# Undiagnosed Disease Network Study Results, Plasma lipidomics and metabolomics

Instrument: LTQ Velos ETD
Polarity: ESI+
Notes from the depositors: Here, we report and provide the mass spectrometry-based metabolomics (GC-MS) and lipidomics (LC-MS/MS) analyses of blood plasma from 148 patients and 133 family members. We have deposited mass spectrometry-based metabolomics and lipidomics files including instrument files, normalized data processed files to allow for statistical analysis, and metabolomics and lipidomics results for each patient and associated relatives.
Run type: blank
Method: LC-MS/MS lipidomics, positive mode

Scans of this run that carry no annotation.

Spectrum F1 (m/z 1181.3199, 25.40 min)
No.	Mass	Relative intensity
1	1164.2479	244
2	1163.4314	996
3	1131.8732	448
4	1121.1094	245
5	1119.1282	189
6	1092.4604	526
7	1049.5623	949
8	1037.5551	183
9	1012.5028	1000
10	811.0283	215

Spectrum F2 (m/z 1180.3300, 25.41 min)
No.	Mass	Relative intensity
1	1162.2432	1000
2	1144.7513	266
3	1136.1857	213
4	1121.8687	142
5	1048.6803	251
6	1047.8319	144
7	1043.8983	351
8	845.6497	164
9	798.5759	221
10	496.3679	192

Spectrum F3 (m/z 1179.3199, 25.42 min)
No.	Mass	Relative intensity
1	1161.9325	782
2	1160.9733	1000
3	1149.8381	356
4	1123.6049	235
5	1121.3246	319
6	1098.0144	193
7	1079.2175	196
8	951.8920	207
9	433.4116	201
10	355.1201	280

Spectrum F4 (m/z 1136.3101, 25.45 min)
No.	Mass	Relative intensity
1	434.1342	359
2	433.0400	970
3	432.1048	450
4	431.1190	899
5	430.0308	414
6	359.0101	463
7	358.0715	654
8	357.0913	1000
9	342.9984	439
10	283.0362	364

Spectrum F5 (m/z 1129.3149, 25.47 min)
No.	Mass	Relative intensity
1	359.0290	535
2	356.0715	368
3	355.0700	663
4	341.0175	634
5	299.0621	584
6	285.0096	383
7	281.0515	548
8	225.0427	542
9	221.0844	1000
10	149.0448	667

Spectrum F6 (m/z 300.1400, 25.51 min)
No.	Mass	Relative intensity
1	283.1839	671
2	282.1812	1000
3	258.2050	161
4	255.2391	385
5	240.0517	345
6	232.0498	223
7	229.1902	249
8	228.2466	231
9	225.8822	379
10	121.1089	260

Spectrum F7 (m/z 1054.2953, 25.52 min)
No.	Mass	Relative intensity
1	359.0284	447
2	356.0707	550
3	355.0707	868
4	341.0180	640
5	299.0620	769
6	285.0098	451
7	281.0511	964
8	225.0434	639
9	221.0845	1000
10	149.0450	848

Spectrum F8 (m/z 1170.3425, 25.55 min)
No.	Mass	Relative intensity
1	1151.8739	1000
2	1134.2711	132
3	1112.1990	131
4	1107.9344	328
5	1051.0404	149
6	998.7006	207
7	996.1896	518
8	928.7023	197
9	869.7182	225
10	727.5064	205

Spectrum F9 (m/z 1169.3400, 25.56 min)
No.	Mass	Relative intensity
1	1151.9523	969
2	1150.8492	1000
3	1131.5535	836
4	1123.6731	508
5	1121.9583	341
6	1119.7845	597
7	1115.6345	392
8	1076.7310	400
9	954.7417	601
10	917.4496	344

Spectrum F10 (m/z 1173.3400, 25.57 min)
No.	Mass	Relative intensity
1	1156.2488	377
2	1155.6349	1000
3	1144.0388	318
4	1142.5537	329
5	1137.7208	289
6	1113.6864	309
7	1098.8141	270
8	921.5728	370
9	920.5233	758
10	403.3076	535

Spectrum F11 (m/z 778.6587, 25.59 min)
No.	Mass	Relative intensity
1	491.3381	98
2	271.0485	237
3	255.0535	243
4	253.0378	574
5	239.0587	625
6	237.0432	1000
7	227.0229	154
8	225.0065	148
9	221.0482	609
10	209.0117	196

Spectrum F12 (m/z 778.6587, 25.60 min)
No.	Mass	Relative intensity
1	761.5410	167
2	760.5408	98
3	743.6015	1000
4	742.9400	133
5	731.4809	65

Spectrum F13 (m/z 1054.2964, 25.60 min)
No.	Mass	Relative intensity
1	415.0375	381
2	359.0293	452
3	355.0706	1000
4	341.0180	649
5	299.0623	719
6	285.0102	429
7	281.0515	915
8	225.0432	567
9	221.0846	819
10	149.0450	659

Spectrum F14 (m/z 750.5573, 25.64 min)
No.	Mass	Relative intensity
1	733.3990	943
2	732.5435	1000
3	731.8536	720
4	715.5645	810
5	714.6028	396
6	709.5276	237
7	690.6074	400
8	663.4871	304
9	582.3517	195
10	507.5030	220

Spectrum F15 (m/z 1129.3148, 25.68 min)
No.	Mass	Relative intensity
1	359.0288	620
2	356.0702	488
3	355.0702	921
4	341.0181	788
5	299.0624	553
6	285.0094	460
7	281.0511	937
8	225.0432	801
9	221.0847	1000
10	149.0450	893

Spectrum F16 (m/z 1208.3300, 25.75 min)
No.	Mass	Relative intensity
1	505.1138	443
2	433.0565	501
3	432.0844	618
4	431.0693	1000
5	430.0748	560
6	359.0839	432
7	357.0811	779
8	356.0492	445
9	355.0149	464
10	281.0136	616

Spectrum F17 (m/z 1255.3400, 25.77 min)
No.	Mass	Relative intensity
1	1237.3573	1000
2	1232.4333	435
3	1225.5513	755
4	1220.2888	221
5	1213.5800	358
6	1208.8633	619
7	1096.8593	271
8	1080.8453	231
9	1030.9861	312
10	964.9374	543

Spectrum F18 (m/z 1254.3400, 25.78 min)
No.	Mass	Relative intensity
1	1236.8378	1000
2	1235.9010	595
3	1225.7323	479
4	1209.7174	960
5	1209.0524	604
6	1203.4750	372
7	1196.2439	316
8	1193.8906	326
9	1099.7152	369
10	834.4469	300

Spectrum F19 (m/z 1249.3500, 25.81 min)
No.	Mass	Relative intensity
1	1232.0106	363
2	1231.1282	1000
3	1223.6644	175
4	1214.7462	225
5	1213.2841	197
6	1193.8069	246
7	1161.2075	214
8	1101.4468	242
9	1027.9344	288
10	600.2534	428

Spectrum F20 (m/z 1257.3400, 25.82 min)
No.	Mass	Relative intensity
1	1239.8275	1000
2	1213.5443	333
3	1209.0875	480
4	1201.9629	306
5	1200.0386	224
6	1196.8865	238
7	1170.7449	237
8	1012.6557	246
9	994.2261	241
10	927.9620	271

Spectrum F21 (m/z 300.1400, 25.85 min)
No.	Mass	Relative intensity
1	284.0050	91
2	283.1717	1000
3	282.0826	324
4	272.1209	74
5	260.9473	82
6	242.0694	223
7	239.9844	142
8	235.2076	190
9	186.1293	105
10	138.0078	81

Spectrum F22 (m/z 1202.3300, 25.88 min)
No.	Mass	Relative intensity
1	1184.8795	111
2	503.1128	449
3	429.0130	1000
4	355.0669	716
5	341.0433	377
6	326.9161	125
7	325.0624	96
8	299.0848	100
9	281.0547	507
10	266.9308	103

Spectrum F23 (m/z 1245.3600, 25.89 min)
No.	Mass	Relative intensity
1	1226.8657	1000
2	1209.4735	179
3	1207.0564	295
4	1198.8827	245
5	1188.7629	341
6	1187.1281	264
7	1183.9769	75
8	966.7909	310
9	851.9604	601

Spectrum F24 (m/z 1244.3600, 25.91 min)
No.	Mass	Relative intensity
1	1235.1289	105
2	1226.9796	507
3	1225.9209	1000
4	1209.1895	126
5	1198.9744	75
6	1183.8522	214
7	1142.7599	114
8	1112.0792	155
9	989.6183	80
10	847.7444	101

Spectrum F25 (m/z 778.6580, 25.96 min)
No.	Mass	Relative intensity
1	271.0488	289
2	255.0535	268
3	253.0379	573
4	243.0181	115
5	239.0590	775
6	237.0433	1000
7	227.0220	99
8	225.0065	171
9	221.0483	632
10	209.0115	205

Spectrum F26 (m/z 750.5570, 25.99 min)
No.	Mass	Relative intensity
1	741.9355	161
2	733.5920	483
3	732.5493	1000
4	731.8262	372
5	718.3907	190
6	715.5766	774
7	714.8062	221
8	692.4927	181
9	690.7454	300
10	663.4998	281

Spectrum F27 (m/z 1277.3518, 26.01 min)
No.	Mass	Relative intensity
1	359.0284	586
2	355.0704	675
3	341.0178	723
4	299.0621	707
5	285.0103	489
6	281.0513	1000
7	239.0953	374
8	225.0429	731
9	221.0843	957
10	149.0449	986

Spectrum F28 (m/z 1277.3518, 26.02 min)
No.	Mass	Relative intensity
1	359.0282	552
2	355.0708	702
3	341.0170	702
4	299.0617	738
5	285.0101	436
6	282.0513	344
7	281.0517	829
8	225.0426	849
9	221.0843	1000
10	149.0449	912

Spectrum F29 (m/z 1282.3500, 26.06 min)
No.	Mass	Relative intensity
1	504.9861	486
2	432.0541	567
3	430.9766	557
4	429.9951	419
5	429.0132	333
6	357.0349	1000
7	355.9846	540
8	354.9857	530
9	343.0120	331
10	280.9423	412

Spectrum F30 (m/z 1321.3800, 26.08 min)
No.	Mass	Relative intensity
1	1303.5312	1000
2	1270.0020	133
3	1262.7023	604
4	1233.0939	270
5	1207.8718	116
6	1006.5209	322
7	802.6827	302

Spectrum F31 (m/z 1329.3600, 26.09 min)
No.	Mass	Relative intensity
1	1312.1683	887
2	1303.7461	326
3	1286.9596	245
4	1285.9813	430
5	1276.7096	239
6	1268.6055	1000
7	1241.9584	264
8	1228.4484	427
9	1171.4567	753
10	924.8559	267

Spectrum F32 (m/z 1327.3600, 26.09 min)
No.	Mass	Relative intensity
1	1280.7745	668
2	1264.6919	587
3	1193.7496	560
4	1190.2723	918
5	1147.7408	432
6	1094.5413	545
7	994.9459	1000
8	882.0594	638
9	767.8925	603
10	719.7164	838

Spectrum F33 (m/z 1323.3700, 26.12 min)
No.	Mass	Relative intensity
1	1305.9425	955
2	1264.3329	728
3	1208.4907	522
4	1206.8568	781
5	1191.7363	1000
6	1057.5255	555
7	928.8677	496
8	892.5654	691
9	868.9003	540
10	379.4216	925

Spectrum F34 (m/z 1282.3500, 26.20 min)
No.	Mass	Relative intensity
1	1029.7993	495
2	507.1426	457
3	432.1111	777
4	431.1075	943
5	430.1276	588
6	429.0718	506
7	358.0823	456
8	357.1218	1000
9	356.0938	684
10	355.0972	823

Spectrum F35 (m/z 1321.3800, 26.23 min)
No.	Mass	Relative intensity
1	1312.5999	352
2	1304.5341	446
3	1303.8185	352
4	1303.0826	1000
5	1269.3802	415
6	1266.8079	227
7	1263.2377	532
8	1261.0258	481
9	1136.3320	344
10	1064.2955	243

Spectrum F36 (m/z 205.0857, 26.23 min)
No.	Mass	Relative intensity
1	187.1609	38
2	177.2226	33
3	163.8996	541
4	148.9546	1000
5	105.1166	32
6	104.0905	172

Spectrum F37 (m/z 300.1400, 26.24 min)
No.	Mass	Relative intensity
1	282.3172	1000
2	265.1208	147
3	245.1033	123
4	241.0178	212
5	240.0628	529
6	210.1101	99
7	170.1685	167
8	141.0289	145
9	128.1352	419
10	127.1655	132

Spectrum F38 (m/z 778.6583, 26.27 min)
No.	Mass	Relative intensity
1	271.0486	270
2	255.0538	247
3	253.0375	546
4	243.0175	93
5	239.0586	677
6	237.0431	1000
7	227.0227	153
8	225.0068	147
9	221.0483	625
10	209.0119	180

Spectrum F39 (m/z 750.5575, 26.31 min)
No.	Mass	Relative intensity
1	733.5945	507
2	732.5085	1000
3	731.6351	362
4	715.6052	894
5	714.3038	282
6	704.4525	158
7	692.7296	119
8	690.4856	295
9	665.4274	124
10	663.2632	137

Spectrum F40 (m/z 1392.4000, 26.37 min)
No.	Mass	Relative intensity
1	1375.1438	397
2	1356.2833	295
3	1335.2842	619
4	1326.9552	397
5	1259.7501	247
6	1181.2511	241
7	1139.4261	1000
8	1047.9426	347
9	936.9977	350
10	919.8271	442

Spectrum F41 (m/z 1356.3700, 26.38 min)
No.	Mass	Relative intensity
1	941.1294	337
2	454.6923	342
3	343.8477	358
4	343.0159	379
5	286.0041	323
6	285.0054	354
7	225.0433	663
8	222.0815	445
9	221.0841	1000
10	149.0448	761

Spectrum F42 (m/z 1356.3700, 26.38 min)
No.	Mass	Relative intensity
1	505.1005	478
2	432.0752	564
3	431.0266	782
4	430.0375	589
5	429.0571	773
6	358.1078	478
7	357.0551	1000
8	356.1235	678
9	355.0931	539
10	342.9973	504

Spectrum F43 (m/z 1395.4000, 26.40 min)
No.	Mass	Relative intensity
1	1377.2346	184
2	1361.0381	384
3	1349.2123	200
4	1337.2366	186
5	1329.1672	339
6	1307.8928	244
7	1270.0520	1000
8	1263.9565	295
9	1062.9067	172
10	892.6100	203

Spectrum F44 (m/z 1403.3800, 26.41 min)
No.	Mass	Relative intensity
1	1385.9637	719
2	1384.9982	1000
3	1367.6251	700
4	1353.1871	772
5	1344.7581	782
6	1331.3168	758
7	1312.0593	916
8	1241.1310	488
9	1180.4717	580
10	754.5382	696

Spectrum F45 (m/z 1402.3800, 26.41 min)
No.	Mass	Relative intensity
1	1393.4899	429
2	1385.0364	479
3	1384.3597	366
4	1355.2594	474
5	1344.9941	560
6	1342.5950	1000
7	1313.6992	339
8	1113.8706	619
9	804.5660	500
10	733.5138	368

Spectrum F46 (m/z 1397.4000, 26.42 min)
No.	Mass	Relative intensity
1	1397.3820	1000
2	1379.1479	365
3	1366.6573	414
4	1361.4730	322
5	1346.8910	213
6	1306.7676	181
7	1222.2113	194
8	1145.9512	349
9	1144.7856	368
10	1121.4218	275

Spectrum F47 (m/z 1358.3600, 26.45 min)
No.	Mass	Relative intensity
1	1263.3472	978
2	1234.5936	875
3	1153.2202	933
4	1097.5061	923
5	854.6308	906
6	430.7755	855
7	369.8742	986
8	221.2711	1000
9	113.0505	860
10	110.9383	872

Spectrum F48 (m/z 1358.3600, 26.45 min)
No.	Mass	Relative intensity
1	1341.0294	463
2	1340.0198	1000
3	1226.8486	351
4	504.1467	351
5	433.0513	492
6	432.1086	773
7	431.1934	481
8	430.1655	560
9	357.0020	594
10	355.1265	458

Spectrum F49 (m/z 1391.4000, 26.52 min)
No.	Mass	Relative intensity
1	1385.2325	253
2	1373.6720	1000
3	1349.5505	177
4	1334.2413	178
5	1332.1357	202
6	1331.0892	239
7	1325.9781	444
8	1317.1116	222
9	1295.9938	276
10	1259.6448	167

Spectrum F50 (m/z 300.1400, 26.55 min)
No.	Mass	Relative intensity
1	283.2328	1000
2	282.2289	850
3	265.1536	531
4	259.1705	423
5	258.1281	440
6	249.1804	328
7	239.9620	578
8	239.2110	306
9	222.2283	180
10	215.1908	390

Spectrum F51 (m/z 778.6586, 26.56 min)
No.	Mass	Relative intensity
1	271.0482	289
2	255.0534	233
3	253.0380	570
4	243.0182	110
5	239.0585	664
6	237.0428	1000
7	227.0214	141
8	225.0072	119
9	221.0482	643
10	209.0120	222

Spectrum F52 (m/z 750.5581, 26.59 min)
No.	Mass	Relative intensity
1	733.5102	297
2	732.4638	1000
3	731.6246	335
4	715.3864	725
5	690.2129	266
6	687.4984	97
7	663.4603	231
8	539.4059	93
9	476.9436	89
10	355.0250	99

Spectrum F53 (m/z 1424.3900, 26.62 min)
No.	Mass	Relative intensity
1	1390.9349	42
2	577.0454	42
3	503.0354	489
4	428.9830	1000
5	414.9980	99
6	358.9997	67
7	355.0616	783
8	340.9657	357
9	327.0303	103
10	325.0669	226

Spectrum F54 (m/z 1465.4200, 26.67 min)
No.	Mass	Relative intensity
1	1447.9084	1000
2	1446.7393	208
3	1407.9375	765
4	1391.7612	696
5	1332.9315	202
6	1276.9731	492
7	1137.8125	199
8	1102.7186	304
9	981.6993	788
10	951.8021	451

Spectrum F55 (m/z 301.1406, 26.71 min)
No.	Mass	Relative intensity
1	284.2831	190
2	283.1831	1000
3	282.2733	406
4	259.2747	515
5	257.2458	126
6	251.2115	194
7	217.1918	256
8	199.2023	288
9	185.0107	189
10	181.2289	294

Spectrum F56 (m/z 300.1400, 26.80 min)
No.	Mass	Relative intensity
1	283.0402	1000
2	282.0103	754
3	272.0963	161
4	240.0836	512
5	212.0501	135
6	183.0953	145
7	182.1042	113
8	126.0492	161
9	99.1080	112
10	89.0782	120

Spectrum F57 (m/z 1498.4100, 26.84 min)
No.	Mass	Relative intensity
1	1480.4720	203
2	1464.4017	128
3	650.0645	113
4	577.2030	97
5	503.1256	1000
6	429.0201	581
7	415.0480	150
8	354.9762	779
9	341.0191	344
10	327.0758	106

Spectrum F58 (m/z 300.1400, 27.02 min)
No.	Mass	Relative intensity
1	283.1633	947
2	282.2461	1000
3	271.8512	115
4	269.2480	224
5	264.1267	207
6	258.1215	109
7	241.9760	214
8	240.0106	754
9	229.1451	87
10	125.0909	222

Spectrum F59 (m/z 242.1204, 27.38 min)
No.	Mass	Relative intensity
1	225.1949	115
2	224.1509	105
3	200.0832	106
4	183.0283	121
5	181.9412	1000
6	169.0877	47

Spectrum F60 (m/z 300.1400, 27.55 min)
No.	Mass	Relative intensity
1	283.1520	1000
2	272.0890	210
3	257.8560	353
4	244.1436	183
5	240.0408	749
6	226.2471	437
7	185.9016	440
8	116.0673	204
9	112.0947	305
10	106.0544	347

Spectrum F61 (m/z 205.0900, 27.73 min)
No.	Mass	Relative intensity
1	187.1632	79
2	177.0935	34
3	163.8041	374
4	148.9957	1000
5	104.9934	99
6	104.1314	179

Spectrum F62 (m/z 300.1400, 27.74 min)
No.	Mass	Relative intensity
1	283.1428	686
2	282.1791	909
3	264.2126	166
4	258.0595	165
5	240.0667	1000
6	222.1241	172
7	194.0677	150
8	185.9277	164
9	177.0106	401
10	114.1187	231

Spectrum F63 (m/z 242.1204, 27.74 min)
No.	Mass	Relative intensity
1	225.1232	41
2	224.2562	103
3	200.0511	74
4	184.2050	35
5	182.9559	109
6	181.9362	1000

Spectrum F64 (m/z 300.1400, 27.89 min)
No.	Mass	Relative intensity
1	283.2458	417
2	282.3139	1000
3	259.0480	353
4	258.2890	410
5	252.0583	220
6	240.0918	429
7	239.2985	424
8	223.1191	222
9	153.1661	250
10	113.9577	301

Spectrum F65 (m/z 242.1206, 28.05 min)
No.	Mass	Relative intensity
1	225.1653	40
2	224.1744	120
3	184.0431	63
4	183.0483	161
5	181.9544	1000
6	169.1198	61

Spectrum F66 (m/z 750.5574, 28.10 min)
No.	Mass	Relative intensity
1	733.6477	199
2	732.6442	1000
3	731.9537	314
4	715.5881	159
5	714.8795	196
6	691.4247	199
7	690.5644	138
8	675.9640	104
9	663.5535	221
10	632.7184	118

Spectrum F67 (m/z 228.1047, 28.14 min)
No.	Mass	Relative intensity
1	211.1988	177
2	210.1844	230
3	203.9685	87
4	192.1892	219
5	187.9795	152
6	186.9188	574
7	186.0649	190
8	169.9574	421
9	169.0819	140
10	167.9232	1000

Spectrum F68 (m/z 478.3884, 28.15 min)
No.	Mass	Relative intensity
1	461.2668	534
2	460.4228	1000
3	438.0784	217
4	437.1031	595
5	420.1393	192
6	419.1968	350
7	418.1321	605
8	405.1530	240
9	349.2565	230
10	297.1772	189

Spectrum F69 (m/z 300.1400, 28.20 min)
No.	Mass	Relative intensity
1	283.1798	564
2	282.2138	925
3	272.0310	84
4	258.1257	99
5	254.2716	101
6	246.0170	187
7	244.2686	172
8	240.0182	1000
9	187.1779	126
10	131.0734	98

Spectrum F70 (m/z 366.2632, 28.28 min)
No.	Mass	Relative intensity
1	349.2636	731
2	348.3119	1000
3	331.3876	185
4	324.9465	219
5	324.1126	229
6	308.1520	497
7	307.0951	676
8	306.0731	952
9	279.1566	183
10	208.1372	219

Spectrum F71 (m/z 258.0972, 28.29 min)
No.	Mass	Relative intensity
1	241.2555	956
2	240.1123	1000
3	230.7328	100
4	222.1372	91
5	218.1340	167
6	211.9312	157
7	199.1772	204
8	198.1379	414
9	127.9063	182
10	98.0317	127

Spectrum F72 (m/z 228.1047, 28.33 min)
No.	Mass	Relative intensity
1	211.0912	571
2	210.1399	340
3	205.0815	124
4	192.2346	277
5	187.9808	174
6	186.9991	975
7	186.1555	339
8	169.9568	764
9	169.0143	135
10	167.9874	1000

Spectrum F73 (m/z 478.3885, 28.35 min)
No.	Mass	Relative intensity
1	461.2416	420
2	460.2371	1000
3	438.1660	292
4	437.0421	606
5	420.2388	180
6	419.2298	297
7	418.2447	612
8	405.3205	180
9	349.1492	192
10	241.1733	176

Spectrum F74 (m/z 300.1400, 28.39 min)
No.	Mass	Relative intensity
1	283.1306	1000
2	282.1236	602
3	272.8432	153
4	268.0628	152
5	258.2040	291
6	245.0305	145
7	239.9825	561
8	225.1297	187
9	211.0283	174
10	133.0645	199

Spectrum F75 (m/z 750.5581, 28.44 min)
No.	Mass	Relative intensity
1	733.4481	682
2	732.5233	1000
3	731.5604	331
4	715.6714	268
5	708.8814	211
6	690.4763	217
7	689.5743	251
8	663.3666	340
9	636.7462	201
10	620.3227	231

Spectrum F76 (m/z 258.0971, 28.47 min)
No.	Mass	Relative intensity
1	241.1189	1000
2	240.1183	419
3	222.1973	125
4	212.0877	73
5	201.2214	81
6	199.0632	132
7	198.0518	121
8	189.8961	72
9	185.0738	101
10	168.0430	92

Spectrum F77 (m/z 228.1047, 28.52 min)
No.	Mass	Relative intensity
1	211.0418	357
2	205.1298	119
3	193.1232	73
4	192.1365	177
5	187.9082	242
6	186.9463	710
7	186.0484	218
8	170.0050	714
9	169.0134	252
10	167.9908	1000

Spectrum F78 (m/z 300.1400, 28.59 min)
No.	Mass	Relative intensity
1	283.1743	833
2	282.1097	255
3	257.8714	83
4	254.2058	117
5	252.2603	90
6	240.0160	1000
7	223.1696	91
8	185.9544	234
9	147.1185	119
10	105.8891	77

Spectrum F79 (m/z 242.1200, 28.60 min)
No.	Mass	Relative intensity
1	225.0375	108
2	223.9508	85
3	183.8273	41
4	183.0775	114
5	181.9364	1000
6	169.1308	31

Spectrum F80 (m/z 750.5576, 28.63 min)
No.	Mass	Relative intensity
1	742.4155	204
2	733.6046	415
3	732.6602	1000
4	731.8412	535
5	714.1434	279
6	692.6469	362
7	691.4961	310
8	689.9302	311
9	663.4675	221
10	620.4284	219

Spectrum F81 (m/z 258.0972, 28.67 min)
No.	Mass	Relative intensity
1	241.1326	1000
2	240.1413	637
3	239.2555	214
4	217.9713	289
5	216.0476	234
6	199.0530	407
7	198.1823	216
8	190.9928	105
9	177.1515	91
10	127.9595	181

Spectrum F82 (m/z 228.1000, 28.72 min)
No.	Mass	Relative intensity
1	211.0854	314
2	210.1522	462
3	204.9518	67
4	192.0954	164
5	187.8681	90
6	186.9672	641
7	186.0646	150
8	182.0794	66
9	169.8059	762
10	167.9716	1000

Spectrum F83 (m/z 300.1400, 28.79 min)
No.	Mass	Relative intensity
1	283.0601	103
2	282.2095	1000
3	266.0476	123
4	258.2723	310
5	253.1333	271
6	252.0973	190
7	242.1206	130
8	239.9888	439
9	183.1403	108
10	114.0959	202

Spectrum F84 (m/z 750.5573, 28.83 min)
No.	Mass	Relative intensity
1	733.5121	382
2	732.4868	1000
3	731.8858	199
4	714.5208	355
5	709.4419	148
6	692.3946	160
7	690.0134	349
8	663.3940	121
9	620.3790	143
10	614.9101	137

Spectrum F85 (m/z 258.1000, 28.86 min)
No.	Mass	Relative intensity
1	241.1680	1000
2	240.0684	794
3	230.2018	111
4	223.2483	167
5	222.1588	122
6	217.9440	225
7	199.1510	382
8	198.1906	268
9	185.2066	107
10	183.0584	88

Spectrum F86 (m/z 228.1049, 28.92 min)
No.	Mass	Relative intensity
1	211.0925	330
2	210.1857	412
3	205.0886	83
4	193.1519	102
5	188.0020	115
6	186.9952	680
7	186.1273	525
8	169.9648	448
9	168.9659	177
10	167.9594	1000

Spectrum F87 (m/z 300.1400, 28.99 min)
No.	Mass	Relative intensity
1	289.9203	124
2	283.0962	878
3	282.1586	337
4	262.0495	194
5	239.9546	1000
6	237.1914	151
7	168.1494	270
8	151.8868	102
9	149.0895	99
10	109.0030	111

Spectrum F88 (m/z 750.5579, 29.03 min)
No.	Mass	Relative intensity
1	733.5872	433
2	732.4883	1000
3	731.7710	312
4	715.4286	353
5	714.4156	181
6	709.3495	110
7	704.4495	146
8	690.5742	169
9	663.5042	142
10	615.2039	135

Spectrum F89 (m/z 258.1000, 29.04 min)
No.	Mass	Relative intensity
1	241.0940	1000
2	240.1056	590
3	239.0786	73
4	230.1498	79
5	223.1127	77
6	217.9032	183
7	216.0166	95
8	198.9986	264
9	198.1150	148
10	168.1162	93

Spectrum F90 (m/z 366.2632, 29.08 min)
No.	Mass	Relative intensity
1	349.3186	446
2	348.2642	915
3	331.3002	191
4	325.0173	266
5	324.1880	189
6	307.9878	493
7	307.0213	1000
8	306.0154	887
9	251.8029	167
10	208.0638	515

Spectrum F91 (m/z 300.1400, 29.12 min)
No.	Mass	Relative intensity
1	283.2715	508
2	282.3109	1000
3	270.1171	206
4	265.2589	166
5	255.2378	321
6	253.1643	221
7	239.9871	835
8	236.0938	237
9	165.1258	223
10	114.1432	278

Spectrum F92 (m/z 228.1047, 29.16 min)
No.	Mass	Relative intensity
1	211.0355	364
2	210.1667	239
3	205.0659	91
4	192.1061	116
5	188.0587	59
6	186.9810	611
7	185.9594	232
8	169.9498	324
9	168.9876	205
10	167.9369	1000

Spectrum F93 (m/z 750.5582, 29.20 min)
No.	Mass	Relative intensity
1	655.2736	596
2	651.4200	734
3	649.4241	568
4	623.4644	495
5	507.5479	670
6	365.3859	510
7	321.8734	532
8	226.9055	596
9	193.9566	544
10	102.1271	1000

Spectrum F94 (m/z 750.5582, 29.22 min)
No.	Mass	Relative intensity
1	750.5572	1000
2	733.5362	458
3	732.5797	846
4	731.8856	189
5	692.2864	220
6	690.3249	548
7	663.4142	241
8	620.0701	167
9	614.3240	216
10	582.4817	171

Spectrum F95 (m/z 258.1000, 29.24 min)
No.	Mass	Relative intensity
1	241.0294	1000
2	240.0962	505
3	239.1905	142
4	235.0212	96
5	223.1343	227
6	217.0314	92
7	198.9594	203
8	198.0417	171
9	191.0018	109
10	185.1316	125

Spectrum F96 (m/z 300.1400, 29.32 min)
No.	Mass	Relative intensity
1	283.2383	1000
2	257.8842	93
3	256.2074	94
4	253.2039	89
5	239.9115	677
6	186.1133	125
7	168.0910	196
8	164.2035	113
9	151.0150	109
10	149.0971	86

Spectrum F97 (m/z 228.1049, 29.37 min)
No.	Mass	Relative intensity
1	211.1818	192
2	210.2286	185
3	205.0489	86
4	193.1786	87
5	188.0832	101
6	187.0156	415
7	185.9879	147
8	169.9599	389
9	169.0034	146
10	167.8530	1000

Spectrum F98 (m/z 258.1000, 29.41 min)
No.	Mass	Relative intensity
1	241.0703	848
2	240.1565	1000
3	239.0782	129
4	223.1692	195
5	217.9370	161
6	217.1516	129
7	212.0843	166
8	199.0398	634
9	198.1755	350
10	189.9617	223

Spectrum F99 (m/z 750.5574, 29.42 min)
No.	Mass	Relative intensity
1	750.5582	1000
2	743.4470	378
3	557.8188	513
4	460.7690	427
5	312.9412	478
6	271.7852	367
7	218.1762	334
8	102.1276	834

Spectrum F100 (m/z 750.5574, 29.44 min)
No.	Mass	Relative intensity
1	732.5634	1000
2	731.6759	274
3	715.6169	376
4	713.8455	261
5	692.2227	375
6	690.2466	914
7	652.5314	261
8	615.2305	300
9	614.2356	326
10	582.2530	269

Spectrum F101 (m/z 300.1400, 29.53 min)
No.	Mass	Relative intensity
1	283.1324	863
2	282.1842	952
3	268.8481	170
4	264.0150	170
5	258.3047	451
6	242.1606	158
7	240.0084	1000
8	141.9876	408
9	135.9314	218
10	130.0322	156

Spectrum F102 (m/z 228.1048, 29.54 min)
No.	Mass	Relative intensity
1	211.1881	123
2	210.1327	312
3	204.9123	134
4	192.1920	142
5	187.9097	116
6	186.9157	573
7	185.9526	365
8	169.9728	397
9	168.9079	324
10	167.8970	1000

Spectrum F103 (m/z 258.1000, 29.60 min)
No.	Mass	Relative intensity
1	241.0899	1000
2	240.1492	643
3	228.1736	93
4	218.0879	214
5	213.1320	205
6	199.1784	503
7	198.1947	225
8	190.1006	170
9	157.9435	135
10	140.0985	99

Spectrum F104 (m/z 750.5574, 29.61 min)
No.	Mass	Relative intensity
1	686.2402	613
2	583.5289	699
3	427.9633	653
4	386.9380	668
5	339.7415	543
6	159.1038	525
7	147.1077	601
8	128.9756	608
9	102.1280	1000
10	97.9795	519

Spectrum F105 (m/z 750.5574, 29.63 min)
No.	Mass	Relative intensity
1	733.4274	661
2	732.4578	1000
3	731.8273	800
4	715.4450	286
5	714.4565	401
6	692.4973	316
7	690.5519	355
8	689.6681	399
9	615.0522	275
10	614.2112	251

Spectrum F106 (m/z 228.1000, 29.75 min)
No.	Mass	Relative intensity
1	211.0649	323
2	210.1311	179
3	204.8231	140
4	192.2111	122
5	187.9340	112
6	187.0209	623
7	186.0285	134
8	169.9960	470
9	168.9875	198
10	167.9350	1000

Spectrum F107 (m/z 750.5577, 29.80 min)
No.	Mass	Relative intensity
1	733.6172	434
2	732.5253	1000
3	731.8349	596
4	715.5978	273
5	714.5990	347
6	709.3916	241
7	692.2558	218
8	690.8070	368
9	689.9540	502
10	663.1915	240

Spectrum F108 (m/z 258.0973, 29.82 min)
No.	Mass	Relative intensity
1	241.1278	1000
2	240.0560	431
3	217.8657	163
4	216.1487	80
5	213.0768	111
6	200.1561	107
7	199.0299	262
8	198.0639	95
9	185.0683	90
10	181.0212	79

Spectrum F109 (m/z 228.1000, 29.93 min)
No.	Mass	Relative intensity
1	211.0879	264
2	209.9580	292
3	192.1681	124
4	188.0543	127
5	187.0221	755
6	185.9582	233
7	182.2210	70
8	170.0189	397
9	169.0025	128
10	167.8974	1000

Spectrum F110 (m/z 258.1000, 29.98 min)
No.	Mass	Relative intensity
1	241.0956	1000
2	239.9476	609
3	218.0255	167
4	216.1648	134
5	213.1127	204
6	212.1492	165
7	198.9900	320
8	197.9410	347
9	189.9964	174
10	171.1100	100

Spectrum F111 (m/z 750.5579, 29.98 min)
No.	Mass	Relative intensity
1	699.6339	959
2	649.2225	834
3	591.8332	843
4	570.5013	1000
5	264.2679	693
6	186.9004	640
7	168.9444	700
8	166.9193	765
9	158.9607	778

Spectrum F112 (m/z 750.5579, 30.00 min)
No.	Mass	Relative intensity
1	733.5936	563
2	732.6669	1000
3	731.7368	222
4	715.5281	480
5	709.5692	225
6	692.3486	291
7	690.4298	432
8	689.7307	267
9	663.4269	292
10	564.7855	265

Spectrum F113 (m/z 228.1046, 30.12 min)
No.	Mass	Relative intensity
1	211.1680	151
2	210.2322	273
3	205.1399	93
4	192.1488	59
5	188.0994	95
6	187.0682	495
7	186.1904	252
8	170.0212	301
9	169.0001	171
10	168.1019	1000

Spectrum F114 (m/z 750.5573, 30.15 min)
No.	Mass	Relative intensity
1	624.0749	461
2	542.4485	431
3	319.0747	476
4	173.8111	493
5	144.9318	468
6	127.0696	466
7	123.0427	596
8	102.1279	1000

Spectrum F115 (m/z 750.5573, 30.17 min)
No.	Mass	Relative intensity
1	733.5154	172
2	732.5385	1000
3	731.8215	262
4	715.6644	198
5	714.7169	175
6	709.4152	182
7	691.5447	173
8	690.3779	284
9	615.1259	203
10	614.2678	140

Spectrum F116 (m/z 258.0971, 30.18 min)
No.	Mass	Relative intensity
1	241.0646	1000
2	240.2119	873
3	218.1160	136
4	213.1302	145
5	212.1844	152
6	199.0130	238
7	198.1065	181
8	190.0402	269
9	172.0916	123
10	139.9921	91

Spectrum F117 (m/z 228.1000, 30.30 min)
No.	Mass	Relative intensity
1	211.1223	313
2	210.1278	403
3	200.1370	69
4	192.2195	120
5	187.9119	151
6	186.9091	640
7	185.9325	180
8	170.0589	396
9	168.9819	131
10	167.9675	1000

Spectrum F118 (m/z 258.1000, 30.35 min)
No.	Mass	Relative intensity
1	241.2400	1000
2	240.2438	700
3	223.0818	123
4	218.1140	145
5	217.2697	134
6	213.1248	248
7	199.0443	401
8	168.2116	134
9	156.1576	118
10	135.1696	120
